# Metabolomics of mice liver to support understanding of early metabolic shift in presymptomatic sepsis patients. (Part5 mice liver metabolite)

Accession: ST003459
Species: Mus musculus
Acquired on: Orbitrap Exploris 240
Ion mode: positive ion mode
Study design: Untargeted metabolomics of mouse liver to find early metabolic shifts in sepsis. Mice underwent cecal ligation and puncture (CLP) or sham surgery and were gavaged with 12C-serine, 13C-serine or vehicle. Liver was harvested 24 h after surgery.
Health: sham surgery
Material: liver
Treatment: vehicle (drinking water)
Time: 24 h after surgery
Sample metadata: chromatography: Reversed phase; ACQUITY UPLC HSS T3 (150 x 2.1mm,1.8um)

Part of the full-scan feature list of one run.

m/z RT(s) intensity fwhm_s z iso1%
588.816 388 1.2e5 3 - -
205.083 389 8.5e5 3 1 10
117.070 389 8.4e5 4 1 9
276.134 389 5.5e5 3 - -
249.127 389 5.4e5 3 - -
371.228 389 5.2e5 3 - -
298.116 389 2.6e5 3 - -
86.096 389 2.5e5 3 - -
573.817 389 1.8e5 3 2 52
460.239 389 1.8e5 3 - -
328.197 389 1.7e5 2 - -
359.229 389 1.3e5 3 - -
530.319 390 4.7e5 3 2 60
430.244 390 3.1e5 3 - -
536.299 390 2.1e5 3 2 54
559.672 390 1.8e5 3 3 89
625.844 390 1.8e5 4 2 78
417.565 390 1.5e5 4 - -
158.118 390 1.3e5 7 - -
611.801 390 1.1e5 3 - -
738.851 390 9.6e4 3 - -
409.242 390 8.7e4 4 - -
179.128 390 8.6e4 7 - -
762.415 390 5.1e5 3 2 76
470.298 390 2.6e5 3 - -
378.734 390 2.5e5 3 - -
478.319 390 1.3e5 3 - -
492.818 390 1.3e5 3 - -
647.825 390 1.0e5 4 - -
295.165 391 8.1e5 3 - -
787.955 391 3.3e5 3 2 108
628.403 391 3.1e5 3 - -
387.260 391 3.0e5 5 - -
424.753 391 2.6e5 3 - -
317.147 391 1.6e5 5 - -
822.777 391 1.6e5 3 3 115
414.249 391 1.5e5 3 - -
526.961 392 8.9e5 3 3 93
174.149 392 7.0e5 3 - -
446.260 392 4.4e5 3 1 24
287.137 392 3.8e5 3 - -
166.086 392 1.9e5 4 - -
789.938 392 1.8e5 3 2 66
673.358 392 1.7e5 3 2 70
578.953 392 1.5e5 3 3 130
401.287 392 1.5e5 3 - -
314.217 392 1.4e5 2 - -
297.191 392 1.4e5 4 - -
751.179 392 1.3e5 3 - -
626.811 392 1.3e5 3 2 79
751.378 392 1.3e5 3 - -
750.978 392 1.2e5 3 - -
160.133 392 1.1e5 3 - -
577.309 392 9.3e4 3 - -
297.127 392 3.6e5 3 - -
491.251 392 2.7e5 3 - -
386.719 392 2.4e5 3 - -
765.587 392 2.0e5 2 - -
512.757 392 1.7e5 3 - -
99.044 392 1.4e5 7 - -
366.202 392 1.2e5 3 - -
484.610 392 1.2e5 3 - -
681.614 392 1.1e5 3 - -
360.213 392 8.7e4 3 - -
372.202 393 3.3e5 3 - -
274.176 393 2.6e5 3 - -
252.166 393 2.4e5 3 - -
195.088 393 1.9e5 3 - -
702.372 393 1.5e5 3 2 86
418.265 393 1.5e5 3 - -
765.186 393 1.5e5 3 - -
213.073 393 1.2e5 3 - -
782.931 394 6.3e5 3 2 89
488.308 394 3.2e5 3 - -
478.272 394 2.6e5 3 - -
485.327 394 2.6e5 3 - -
285.124 394 2.5e5 3 - -
503.325 394 2.3e5 3 - -
253.100 394 1.4e5 3 - -
364.227 394 1.2e5 3 - -
504.265 394 1.1e5 3 - -
505.273 394 8.5e4 3 - -
251.139 394 1.0e6 3 1 18
304.166 394 7.8e5 3 - -
578.359 394 3.3e5 2 - -
867.439 394 2.2e5 3 2 67
867.689 394 1.8e5 3 - -
781.402 394 1.8e5 3 2 90
620.338 394 1.8e5 4 - -
334.177 394 1.2e5 3 - -
329.150 395 5.4e5 3 - -
282.142 395 2.8e5 3 - -
260.160 395 2.1e5 3 - -
223.154 395 2.1e5 13 - -
875.031 395 1.8e5 3 - -
874.831 395 1.7e5 3 - -
406.748 395 1.5e5 3 - -
729.360 395 1.5e5 2 - -
327.137 395 1.3e5 2 - -
697.706 395 1.3e5 3 - -
598.357 395 1.1e5 3 - -
797.000 396 8.8e5 3 - -
796.800 396 6.9e5 3 1 15
267.168 396 5.6e5 3 - -
86.096 396 5.5e5 3 - -
796.599 396 3.8e5 3 - -
472.325 396 3.7e5 3 - -
846.467 396 3.5e5 3 2 92
797.601 396 3.2e5 3 - -
636.349 396 3.2e5 2 2 77
383.723 396 2.2e5 3 - -
372.223 396 2.2e5 3 - -
664.168 396 1.7e5 3 3 102
822.813 396 1.5e5 2 - -
822.410 396 1.3e5 4 - -
801.196 396 1.2e5 3 - -
807.579 396 8.5e4 3 - -
274.176 396 9.1e5 3 - -
336.192 396 6.9e5 3 - -
797.200 396 6.6e5 3 - -
331.989 396 6.3e5 3 3 62
358.174 396 5.7e5 3 - -
797.401 396 4.5e5 3 - -
296.158 396 4.2e5 4 - -
490.287 396 3.5e5 3 - -
607.369 396 3.2e5 3 3 102
368.161 396 2.8e5 3 - -
256.166 396 2.7e5 4 - -
225.160 396 2.7e5 3 - -
742.381 396 2.3e5 3 3 68
302.207 396 1.8e5 3 - -
497.480 396 1.8e5 3 2 70
511.793 396 1.3e5 3 2 69
664.001 396 1.2e5 3 3 179
254.094 397 6.4e5 3 - -
413.755 397 6.0e5 3 2 46
449.040 397 4.4e5 3 - -
566.795 397 2.6e5 3 - -
187.097 397 2.5e5 3 - -
256.091 397 2.3e5 3 - -
574.779 397 2.1e5 3 - -
742.549 397 2.0e5 3 - -
646.319 397 1.6e5 3 - -
373.281 397 1.5e5 4 - -
709.387 397 1.3e5 3 - -
561.800 398 9.5e5 3 - -
255.132 398 6.4e5 3 - -
449.241 398 3.9e5 3 - -
449.441 398 3.3e5 3 - -
401.287 398 2.7e5 3 - -
213.160 398 2.0e5 6 - -
568.345 398 1.4e5 3 2 69
111.080 398 1.2e5 11 - -
519.302 398 1.2e5 3 - -
209.079 398 1.2e5 3 - -
462.291 398 1.2e5 3 - -
377.146 398 6.1e5 3 - -
831.416 398 3.6e5 3 - -
399.128 398 3.5e5 3 - -
800.003 398 3.2e5 3 - -
831.617 398 2.9e5 3 - -
831.217 398 2.6e5 3 - -
831.819 398 2.4e5 3 - -
514.981 398 2.3e5 3 3 98
358.244 398 1.3e5 7 - -
623.841 398 1.3e5 4 - -
831.018 398 1.2e5 3 - -
509.285 398 1.2e5 3 - -
453.756 398 9.3e4 3 - -
328.223 399 5.9e5 3 - -
578.358 399 5.4e5 3 3 88
799.803 399 4.2e5 3 - -
799.602 399 3.8e5 4 - -
675.388 399 3.6e5 3 3 124
334.223 399 3.0e5 3 - -
262.165 399 2.5e5 3 - -
800.204 399 2.1e5 4 - -
769.389 399 2.0e5 3 - -
608.296 399 1.9e5 3 2 56
596.329 399 1.7e5 3 - -
569.321 399 1.7e5 3 3 95
799.403 399 1.6e5 5 1 68
780.404 399 1.3e5 3 - -
961.485 399 1.2e5 3 - -
350.254 399 9.6e4 3 - -
316.223 400 9.2e5 5 1 17
853.475 400 6.9e5 3 2 93
69.045 400 6.3e5 99 - -
338.205 400 6.1e5 5 1 14
599.980 400 5.9e5 3 3 101
225.121 400 4.8e5 3 - -
203.139 400 4.3e5 3 - -
604.985 400 2.9e5 3 - -
545.773 400 2.6e5 3 - -
160.133 400 1.8e5 3 - -
708.742 400 1.4e5 3 3 129
212.118 400 1.4e5 3 - -
706.374 400 1.3e5 3 - -
705.368 400 1.3e5 3 - -
603.331 400 1.2e5 6 - -
639.401 400 5.4e5 3 2 88
534.312 400 3.0e5 3 - -
426.603 400 2.3e5 3 - -
308.161 400 2.1e5 3 - -
198.160 400 2.0e5 3 - -
199.126 400 1.8e5 19 - -
577.279 400 1.7e5 3 - -
392.218 400 1.7e5 3 - -
658.001 400 1.4e5 3 3 169
346.197 400 1.1e5 3 - -
803.434 400 7.8e4 5 - -
267.168 401 5.3e5 3 - -
452.044 401 5.0e5 3 - -
86.096 401 4.6e5 3 - -
715.924 401 4.5e5 3 2 91
741.383 401 4.1e5 3 3 95
452.244 401 3.7e5 2 - -
477.618 401 3.4e5 3 3 66
463.751 401 2.3e5 3 - -
416.249 401 2.2e5 2 - -
704.406 401 1.8e5 5 - -
702.378 401 1.7e5 3 3 88
253.116 401 1.6e5 4 - -
186.112 401 1.2e5 3 - -
784.408 401 1.0e5 5 - -
601.354 401 9.5e4 4 - -
146.118 402 9.2e5 3 - -
263.139 402 8.4e5 3 1 17
289.116 402 7.6e5 3 - -
752.401 402 7.3e5 3 3 136
375.130 402 5.0e5 3 - -
207.057 402 4.9e5 3 - -
451.843 402 4.8e5 3 - -
397.112 402 3.7e5 3 - -
223.106 402 2.1e5 3 - -
185.128 402 2.1e5 4 - -
360.213 402 2.0e5 3 - -
209.054 402 1.5e5 3 - -
592.316 402 1.4e5 3 - -
811.743 402 1.2e5 3 - -
201.123 402 9.1e4 7 - -
148.039 402 8.1e4 3 - -
419.316 402 8.1e4 182 - -
360.195 402 8.9e5 3 - -
332.218 402 5.6e5 3 - -
297.127 402 5.4e5 3 - -
267.180 402 2.9e5 7 - -
670.851 402 2.2e5 3 - -
336.138 402 2.1e5 3 - -
165.091 402 1.9e5 4 - -
481.295 402 1.7e5 3 - -
412.210 402 1.6e5 3 - -
662.865 402 1.6e5 3 2 59
493.955 402 1.5e5 3 - -
647.841 402 1.5e5 3 - -
622.344 402 1.3e5 3 - -
554.811 402 1.2e5 3 - -
643.355 402 1.1e5 5 - -
506.317 402 8.7e4 3 - -
257.150 403 5.8e5 3 - -
275.160 403 4.6e5 3 - -
295.115 403 3.4e5 3 - -
73.065 403 2.2e5 7 - -
83.085 403 8.4e4 31 - -
275.113 404 6.6e5 6 1 12
186.149 404 4.8e5 3 - -
269.147 404 4.4e5 4 - -
237.123 404 2.2e5 3 - -
578.340 404 1.7e5 3 - -
393.755 404 1.2e5 3 - -
129.091 404 1.1e5 3 - -
318.181 404 3.8e5 3 - -
357.215 404 3.6e5 3 2 46
306.191 404 3.3e5 3 - -
713.423 404 2.2e5 3 1 31
728.869 404 2.1e5 3 2 55
703.610 404 2.1e5 3 2 83
703.358 404 1.6e5 3 2 134
971.493 404 1.5e5 2 - -
937.476 404 1.3e5 3 3 161
194.025 404 9.6e4 3 - -
728.621 404 8.9e4 3 - -
971.828 404 8.1e4 3 - -
340.260 405 5.4e5 3 - -
720.377 405 5.4e5 3 2 84
132.102 405 5.3e5 3 - -
525.298 405 4.5e5 3 2 54
206.154 405 4.4e5 3 - -
518.291 405 4.2e5 3 - -
261.144 405 3.4e5 3 - -
123.117 405 3.1e5 3 - -
593.667 405 2.3e5 3 3 133
243.170 405 2.3e5 5 - -
480.587 405 2.2e5 3 - -
209.115 405 1.9e5 3 - -
309.181 405 1.9e5 3 - -
729.123 405 1.7e5 3 - -
169.122 405 1.3e5 4 - -
271.115 405 9.9e4 3 - -
151.112 405 9.3e4 4 - -
756.397 405 8.1e4 4 - -
519.720 406 9.9e5 3 2 51
588.018 406 8.5e5 3 3 112
710.439 406 5.7e5 3 2 72
180.102 406 5.3e5 3 - -
588.995 406 3.9e5 3 3 103
473.961 406 3.4e5 3 3 84
642.352 406 3.3e5 3 2 77
310.150 406 3.2e5 5 - -
86.096 406 2.9e5 3 - -
143.107 406 2.1e5 25 - -
460.275 406 2.0e5 3 - -
535.688 406 1.9e5 3 - -
658.987 406 1.6e5 3 - -
790.179 406 1.5e5 3 - -
764.917 406 1.3e5 3 - -
166.086 406 8.4e4 19 - -
281.150 406 1.0e6 3 - -
315.105 406 4.4e5 6 1 14
233.102 406 3.8e5 4 - -
634.682 406 3.7e5 3 3 86
550.002 406 3.6e5 3 3 122
660.885 406 3.1e5 3 - -
362.208 406 3.0e5 3 - -
435.272 406 2.7e5 3 - -
528.910 406 2.1e5 3 - -
293.123 406 2.0e5 4 - -
190.086 406 1.8e5 11 - -
472.782 406 1.0e5 3 - -
660.634 407 2.2e5 3 - -
530.330 407 2.1e5 3 - -
607.338 407 1.4e5 3 - -
782.953 407 1.3e5 3 - -
173.079 407 9.3e4 8 - -
402.269 407 9.2e4 5 - -
572.297 407 9.0e4 3 - -
734.374 407 8.7e4 4 - -
666.867 408 7.0e5 3 2 72
193.143 408 4.2e5 6 - -
215.125 408 2.5e5 6 - -
676.360 408 1.2e5 4 - -
529.279 408 1.1e5 5 - -
330.239 408 5.9e5 3 - -
306.145 408 4.6e5 3 - -
401.276 408 3.3e5 3 - -
593.024 408 2.9e5 3 - -
682.332 408 2.6e5 3 3 88
299.139 408 2.4e5 3 - -
677.857 408 2.0e5 3 - -
640.327 408 2.0e5 3 - -
88.021 408 2.0e5 4 - -
188.093 408 1.9e5 3 - -
328.233 408 1.4e5 5 - -
311.207 408 1.3e5 5 - -
740.052 408 1.2e5 3 - -
739.827 408 1.2e5 3 - -
127.075 408 1.1e5 31 - -
617.674 408 8.2e4 3 - -
832.305 408 7.8e4 3 - -
681.705 409 3.9e5 3 3 95
533.648 409 3.0e5 3 - -
847.468 409 2.9e5 3 2 96
643.660 409 2.4e5 3 3 123
500.308 409 2.0e5 3 - -
628.785 409 2.0e5 3 2 95
565.314 409 1.8e5 3 3 134
832.055 409 1.2e5 3 - -
608.386 410 1.0e6 3 1 24
249.127 410 5.2e5 3 - -
839.473 410 4.4e5 3 2 108
728.333 410 3.0e5 3 2 71
556.801 410 2.9e5 3 - -
304.696 410 1.8e5 3 - -
504.302 410 1.8e5 3 - -
567.312 410 1.5e5 3 - -
372.189 410 1.3e5 4 - -
350.219 410 1.2e5 3 - -
143.070 410 1.1e5 5 - -
803.302 410 9.0e4 3 - -
188.128 410 7.0e5 3 - -
495.821 410 5.5e5 3 2 59
714.902 410 4.5e5 3 2 72
152.107 410 3.0e5 3 - -
153.091 410 2.9e5 5 - -
498.832 410 2.4e5 3 - -
202.144 410 2.4e5 3 - -
125.096 410 2.2e5 19 - -
696.795 410 2.0e5 3 - -
854.476 410 2.0e5 3 - -
135.080 410 1.8e5 3 - -
718.884 410 1.7e5 3 - -
142.123 410 1.6e5 3 - -
683.350 410 1.4e5 3 - -
652.011 410 1.3e5 3 3 99
803.589 410 1.2e5 3 - -
399.697 410 9.5e4 3 - -
184.133 410 8.4e4 3 - -
182.118 410 8.3e4 4 - -
290.150 411 4.7e5 3 - -
301.152 411 4.5e5 5 - -
